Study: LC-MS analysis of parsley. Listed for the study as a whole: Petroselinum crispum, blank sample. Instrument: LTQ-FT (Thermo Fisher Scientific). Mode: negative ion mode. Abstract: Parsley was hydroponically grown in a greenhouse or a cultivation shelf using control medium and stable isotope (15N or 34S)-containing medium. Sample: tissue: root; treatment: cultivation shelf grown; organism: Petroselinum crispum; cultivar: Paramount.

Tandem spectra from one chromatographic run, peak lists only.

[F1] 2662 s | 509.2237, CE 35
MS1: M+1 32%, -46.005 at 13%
strong (>30%): 463.3263
weak (<5%): 329.1915

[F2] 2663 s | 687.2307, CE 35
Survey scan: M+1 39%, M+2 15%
strong (>30%): 543.2691 669.2529
medium (5-30%): 535.3698 585.2802 639.3073
weak (<5%): 311.2314 517.1280 625.3423 657.3850

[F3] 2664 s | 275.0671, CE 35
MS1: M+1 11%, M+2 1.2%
strong (>30%): 203.0557
medium (5-30%): 231.0324

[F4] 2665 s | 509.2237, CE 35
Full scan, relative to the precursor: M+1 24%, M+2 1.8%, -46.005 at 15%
strong (>30%): 463.2533
weak (<5%): 465.3505 491.0289

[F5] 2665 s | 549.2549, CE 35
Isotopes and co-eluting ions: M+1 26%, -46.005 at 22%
strong (>30%): 373.2995 417.3723 489.3209 503.3542 505.3004 531.1793
medium (5-30%): 207.1808 344.2151 359.3686 368.7217 374.0585 445.4830 463.2399 487.4188 507.3849 519.4137
weak (<5%): 265.3338 460.2028

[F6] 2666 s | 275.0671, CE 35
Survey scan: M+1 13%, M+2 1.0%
strong (>30%): 203.0358
medium (5-30%): 231.0619

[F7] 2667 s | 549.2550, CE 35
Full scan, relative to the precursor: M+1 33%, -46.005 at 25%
strong (>30%): 373.3628 417.4417 489.2413 503.2770 505.1894 507.1343 531.2510
medium (5-30%): 161.1511 297.2450 323.0951 336.9724 368.2265 369.0036 387.3081 401.4390 445.0805 487.3583 496.7411

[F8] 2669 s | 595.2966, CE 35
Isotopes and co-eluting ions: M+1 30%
strong (>30%): 549.3589
medium (5-30%): 373.2590 551.2603
weak (<5%): 271.0398 287.2835 301.2608 391.3884 413.2524 434.2894 505.0722 507.0791 509.3871 563.0690 577.3124

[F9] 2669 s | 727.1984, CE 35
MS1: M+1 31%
strong (>30%): 708.3886
medium (5-30%): 275.0357 311.1235 383.1788 413.1703 414.2624 535.2470 536.3104 547.2263 564.3548 565.3773 576.3250 682.4437 683.3844 690.3313 694.1566 696.3376 709.3520

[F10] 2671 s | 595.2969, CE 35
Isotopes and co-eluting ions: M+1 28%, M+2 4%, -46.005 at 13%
strong (>30%): 373.0831 549.3474
medium (5-30%): 551.1221 577.2830
weak (<5%): 216.1801 257.0318 286.1351 387.2408 399.0186 419.2270 431.0286 433.4657 459.1746 463.3491 506.0796 507.2175 515.3279 523.1776

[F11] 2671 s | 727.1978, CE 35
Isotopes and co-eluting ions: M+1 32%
strong (>30%): 708.4134
medium (5-30%): 275.1745 413.2859 414.3056 473.3680 521.8709 536.2674 546.2454 564.6339 589.3818 597.7841 666.3810 682.7971 683.5502 690.5406 691.4523 696.3493 707.7609

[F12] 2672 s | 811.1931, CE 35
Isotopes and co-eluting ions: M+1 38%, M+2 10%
strong (>30%): 767.2522

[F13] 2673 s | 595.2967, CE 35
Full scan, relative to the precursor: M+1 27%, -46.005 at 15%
strong (>30%): 373.0723 549.3823
medium (5-30%): 551.1963 577.3953
weak (<5%): 301.3276 353.2997 374.2399 415.3549 419.1598 444.9309 463.3514 491.2119 505.4686 506.3973 531.3004 533.3414 550.0321 573.0436

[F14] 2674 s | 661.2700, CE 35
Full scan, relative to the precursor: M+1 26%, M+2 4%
strong (>30%): 539.2972 617.3901
medium (5-30%): 439.3135
weak (<5%): 457.3038 517.2386 615.3892 643.3175

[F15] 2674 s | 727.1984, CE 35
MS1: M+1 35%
strong (>30%): 683.3746 708.4161 709.3994
medium (5-30%): 206.8197 275.0943 310.9694 312.2017 414.3282 415.2219 546.1619 547.4178 564.2973 565.0638 581.5291 666.3759 682.4481 690.2670 696.3378

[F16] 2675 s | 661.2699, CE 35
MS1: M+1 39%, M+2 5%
strong (>30%): 539.2427 617.3937
weak (<5%): 439.2808 457.3271 517.2617

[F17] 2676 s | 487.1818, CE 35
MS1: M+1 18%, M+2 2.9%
strong (>30%): 451.2194
medium (5-30%): 306.1743 323.2860 324.1130 427.2856 469.1968
weak (<5%): 140.1045 157.0845 172.9312 174.9945 305.2402 307.1336 325.3231 369.2513 399.4500 425.0995 438.2182 443.2071

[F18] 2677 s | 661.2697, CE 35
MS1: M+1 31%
strong (>30%): 539.2223 617.3650
weak (<5%): 439.3166 457.3168 517.2244 559.4745

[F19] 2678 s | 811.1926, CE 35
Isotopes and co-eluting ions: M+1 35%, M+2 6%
strong (>30%): 767.3090
medium (5-30%): 768.3630

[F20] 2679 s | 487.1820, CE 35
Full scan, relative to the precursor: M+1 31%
strong (>30%): 451.2541 469.3023
medium (5-30%): 174.9916 306.3137 323.2181 324.1719 369.2938 407.2862 425.2224 427.2769 443.1653
weak (<5%): 214.8075 237.1788 264.2640 291.2328 305.1912 325.2692 442.0973

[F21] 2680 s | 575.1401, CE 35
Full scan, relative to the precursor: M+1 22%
strong (>30%): 184.9762 495.2934
medium (5-30%): 269.1881 489.3974 529.4140 531.2690 557.4044
weak (<5%): 341.2385 389.1511 443.4536 453.2414 497.1667 503.2042 515.4004 525.3410 530.2099 533.3010 556.4094

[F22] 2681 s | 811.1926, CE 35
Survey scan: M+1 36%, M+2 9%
strong (>30%): 767.2540 768.4333

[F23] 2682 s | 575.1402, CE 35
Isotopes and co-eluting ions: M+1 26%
strong (>30%): 185.0324 495.3417
medium (5-30%): 292.7817 341.3998 389.2200 489.3406 531.1520 556.3021 557.2309
weak (<5%): 247.8156 263.2488 269.3206 321.2966 412.3749 487.2181 529.2079 533.4228 547.5992

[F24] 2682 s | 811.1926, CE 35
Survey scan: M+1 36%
strong (>30%): 767.3140
medium (5-30%): 768.3560

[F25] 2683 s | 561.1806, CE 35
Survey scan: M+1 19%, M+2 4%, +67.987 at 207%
strong (>30%): 223.1735 277.0804 319.1658 337.1606
medium (5-30%): 174.9362 177.0201 177.9526 193.0927 208.0971 217.0168 259.0040 543.0452
weak (<5%): 201.0150 371.1921 374.0906 432.2910 515.1639 529.3261

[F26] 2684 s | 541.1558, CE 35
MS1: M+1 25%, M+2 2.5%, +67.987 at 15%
strong (>30%): 202.9884
weak (<5%): 160.0493 173.0771

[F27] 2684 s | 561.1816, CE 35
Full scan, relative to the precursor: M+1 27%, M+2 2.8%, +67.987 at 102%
strong (>30%): 223.1114 319.2151 337.1807
medium (5-30%): 178.0679 193.0567 208.1090 217.0629 258.9836 277.0687 543.2560
weak (<5%): 174.8557 209.0071 283.1567 283.9615 439.3798 473.2062 480.3612 516.4822

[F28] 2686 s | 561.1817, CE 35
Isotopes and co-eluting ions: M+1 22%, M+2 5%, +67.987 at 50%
strong (>30%): 223.0907 319.1658 337.0742
medium (5-30%): 178.0147 193.0069 208.0786 217.1071 277.1346 371.1909 543.2033
weak (<5%): 199.0485 209.1886 258.9611 431.4475 465.3819 501.1736 529.2580 539.4019

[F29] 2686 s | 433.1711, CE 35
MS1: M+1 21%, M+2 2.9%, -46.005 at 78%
strong (>30%): 387.1453
medium (5-30%): 269.1418 270.1293
weak (<5%): 271.1762 327.2649 415.2270

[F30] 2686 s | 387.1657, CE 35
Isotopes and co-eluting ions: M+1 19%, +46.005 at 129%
strong (>30%): 327.1132 345.1760
medium (5-30%): 183.1377 225.1683
weak (<5%): 161.0125 181.1229 203.0541 267.0321 297.2035 341.2481 369.2677

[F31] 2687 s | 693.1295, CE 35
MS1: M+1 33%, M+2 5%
strong (>30%): 649.1797
weak (<5%): 269.1298 633.2476 675.2540

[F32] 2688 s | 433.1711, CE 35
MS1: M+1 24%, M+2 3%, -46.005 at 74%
strong (>30%): 387.1408
medium (5-30%): 270.1862
weak (<5%): 269.0532 271.1339 327.2458

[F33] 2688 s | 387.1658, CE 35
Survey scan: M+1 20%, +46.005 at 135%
strong (>30%): 327.2411 345.1637
medium (5-30%): 183.0244 225.1254 341.2827
weak (<5%): 161.0250 181.1598 202.9581 297.1739

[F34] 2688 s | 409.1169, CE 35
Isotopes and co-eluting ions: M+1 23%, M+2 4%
strong (>30%): 241.0555
medium (5-30%): 257.0782
weak (<5%): 138.9818 239.1260

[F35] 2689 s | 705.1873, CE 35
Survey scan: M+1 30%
strong (>30%): 413.1731
medium (5-30%): 209.0269 431.2241 616.6409 641.3028 661.1790
weak (<5%): 329.1620 367.2891 522.2690 557.6108 576.3593 607.4357 615.5117 617.2829 619.1613 642.2177 659.8187 686.3527

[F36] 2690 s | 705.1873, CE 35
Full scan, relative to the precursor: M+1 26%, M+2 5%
strong (>30%): 413.1657
medium (5-30%): 209.1515 616.8094 641.1492 660.9235
weak (<5%): 243.1911 352.6514 431.2028 455.3469 585.3979 601.5703 607.4219 631.2250 642.4091 653.3668 659.5460 681.2168 686.7540

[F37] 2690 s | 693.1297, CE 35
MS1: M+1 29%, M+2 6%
strong (>30%): 649.1618
weak (<5%): 269.1072 649.7883 661.3967 674.9437 675.5840

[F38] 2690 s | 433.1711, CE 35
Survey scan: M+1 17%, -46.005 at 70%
strong (>30%): 387.1300
weak (<5%): 269.0354 270.1506 327.2398

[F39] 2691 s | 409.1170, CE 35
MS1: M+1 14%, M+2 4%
strong (>30%): 240.9735
medium (5-30%): 257.0512
weak (<5%): 180.9506 239.0464

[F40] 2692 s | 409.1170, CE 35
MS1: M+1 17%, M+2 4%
strong (>30%): 240.9781
medium (5-30%): 256.9917
weak (<5%): 166.9325 239.0888

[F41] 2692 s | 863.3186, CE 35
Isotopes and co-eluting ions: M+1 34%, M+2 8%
strong (>30%): 387.2121
medium (5-30%): 327.1861 345.3243 431.2045 525.3478 819.2201
weak (<5%): 344.7035 472.5286 584.5698 666.6302 683.1271 685.8777 743.2005 769.5850 775.3770 776.6324 777.3434 845.3301

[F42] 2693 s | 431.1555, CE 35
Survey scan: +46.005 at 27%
strong (>30%): 269.0627
weak (<5%): 311.2017

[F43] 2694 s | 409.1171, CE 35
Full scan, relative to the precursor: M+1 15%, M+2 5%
strong (>30%): 241.0060 242.0172 243.0885
medium (5-30%): 257.0919
weak (<5%): 239.0357 258.1061 259.2038

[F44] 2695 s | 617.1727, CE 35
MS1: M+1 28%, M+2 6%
strong (>30%): 556.2363 559.3262 572.4230 573.4984 574.4348 575.3511 598.3161
medium (5-30%): 253.0191 266.1577 418.1779 473.4575 474.4443 527.9697 531.4697 541.1846 542.4050 555.4109 599.0897

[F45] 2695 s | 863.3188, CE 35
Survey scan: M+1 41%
strong (>30%): 387.1877
medium (5-30%): 327.0972 345.2217 729.3267 775.1033 818.9462 819.6476
weak (<5%): 538.3813 637.2219 665.5236 666.3492 731.2661 776.2938 777.7050 779.2014 830.3748 833.2357 840.9885

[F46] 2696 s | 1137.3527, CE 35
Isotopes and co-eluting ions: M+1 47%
strong (>30%): 597.9689 632.2249 660.1317 991.4578 1089.4086 1119.5531
medium (5-30%): 555.5446 784.0272 1107.7014 1118.7300

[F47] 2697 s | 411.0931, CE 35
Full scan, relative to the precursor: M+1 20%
strong (>30%): 240.9770 241.9579 243.0059
medium (5-30%): 257.1593 259.0849 367.1803
weak (<5%): 239.0371 258.0333 305.9999

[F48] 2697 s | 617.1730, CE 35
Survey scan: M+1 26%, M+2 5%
strong (>30%): 556.1772 573.3113 574.3242
medium (5-30%): 252.9214 265.0833 266.0395 417.2872 455.3653 474.3082 475.2841 531.6219 542.4238 557.3786 559.1420 572.2701 575.3399 598.4153 599.2643

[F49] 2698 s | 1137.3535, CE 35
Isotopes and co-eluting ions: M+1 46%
strong (>30%): 775.3827 824.2246 871.2715 1107.4283
medium (5-30%): 466.2154 982.3387

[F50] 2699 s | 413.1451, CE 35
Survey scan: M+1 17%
strong (>30%): 209.0337
medium (5-30%): 179.0811 194.0934
weak (<5%): 353.1873 371.2395

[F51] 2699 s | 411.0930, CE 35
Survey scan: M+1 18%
strong (>30%): 241.0049 241.9829 243.0023
medium (5-30%): 259.0766
weak (<5%): 138.9713 181.1961 239.1338 257.1386 258.0093 367.3014

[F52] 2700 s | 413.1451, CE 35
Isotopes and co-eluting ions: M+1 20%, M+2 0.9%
strong (>30%): 209.0223
medium (5-30%): 179.0801 193.9877
weak (<5%): 353.2655 371.1170

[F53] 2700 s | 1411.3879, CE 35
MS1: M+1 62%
strong (>30%): 1393.6296

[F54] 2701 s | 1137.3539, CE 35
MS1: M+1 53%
strong (>30%): 617.1619 957.7961 969.2476 975.6543 988.5912 1033.7307 1107.8103

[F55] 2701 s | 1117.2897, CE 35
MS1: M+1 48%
strong (>30%): 469.1200 490.4232 505.5477 579.0220 754.4940 805.1595 830.3601 997.1067 1073.5618
medium (5-30%): 709.3373 940.3488 1030.1790 1080.1570

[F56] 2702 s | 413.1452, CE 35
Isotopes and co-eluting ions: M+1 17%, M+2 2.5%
strong (>30%): 209.1120
medium (5-30%): 179.0479 194.0377
weak (<5%): 353.1364 371.1265

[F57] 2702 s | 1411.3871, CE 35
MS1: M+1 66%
strong (>30%): 1324.1064

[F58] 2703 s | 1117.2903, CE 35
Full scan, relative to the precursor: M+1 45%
strong (>30%): 527.8963 597.2241 632.5368 843.5087 921.4617 1057.7441 1072.7570 1082.5720
medium (5-30%): 623.3965 866.2336 962.5759 1099.6815

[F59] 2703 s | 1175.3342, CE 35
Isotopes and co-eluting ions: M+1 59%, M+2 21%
strong (>30%): 1011.1418 1028.6082 1112.3855 1130.7131
medium (5-30%): 971.0576

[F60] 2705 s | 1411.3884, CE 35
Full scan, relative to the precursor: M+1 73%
strong (>30%): 490.2304 1199.5100 1225.4147 1233.4104 1393.2556
